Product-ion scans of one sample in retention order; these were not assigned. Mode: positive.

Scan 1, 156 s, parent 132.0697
(68.049, 6)  (84.045, 13)
(84.960, 13)  (85.065, 9)
(88.981, 5)  (96.045, 6)
(114.055, 12)  (132.066, 100)

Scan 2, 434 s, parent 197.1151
(110.071, 6)  (123.043, 5)
(138.067, 58)  (139.070, 7)
(179.104, 2)  (195.088, 100)
(197.115, 5)

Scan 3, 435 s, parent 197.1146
(110.071, 6)  (131.002, 7)
(138.066, 58)  (139.072, 14)
(179.104, 5)  (195.088, 100)
(197.115, 11)

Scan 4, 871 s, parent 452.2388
(105.070, 14)  (199.133, 7)
(450.253, 5)  (452.239, 100)

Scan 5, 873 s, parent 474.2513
(105.070, 13)  (199.134, 11)
(472.263, 20)  (474.250, 100)

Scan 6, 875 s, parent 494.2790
(89.060, 7)  (105.070, 21)
(199.133, 33)  (494.277, 100)

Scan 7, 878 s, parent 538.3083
(89.060, 8)  (105.070, 15)
(133.086, 7)  (199.134, 29)
(538.305, 100)

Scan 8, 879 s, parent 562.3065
(105.070, 9)  (133.087, 5)
(199.134, 12)  (560.318, 48)
(562.305, 100)

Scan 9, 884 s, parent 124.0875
(122.097, 10)  (124.087, 100)

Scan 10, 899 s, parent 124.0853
(83.061, 7)  (84.960, 6)
(122.097, 13)  (124.087, 100)

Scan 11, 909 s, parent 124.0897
(83.060, 5)  (122.096, 15)
(124.087, 100)

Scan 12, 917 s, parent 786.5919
(86.096, 15)  (125.000, 11)
(184.074, 100)  (185.077, 5)
(786.600, 6)

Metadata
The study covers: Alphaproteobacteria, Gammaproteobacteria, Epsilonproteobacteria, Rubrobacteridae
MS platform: maXis
Run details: material: bacterial cells; method: C18 reversed phase, positive ESI, maXis QToF; extract: acetone extract of biomass
Dataset: A metabolomics toolbox to assess and compare the metabolic potential of unexplored recalcitrant bacteria
MassIVE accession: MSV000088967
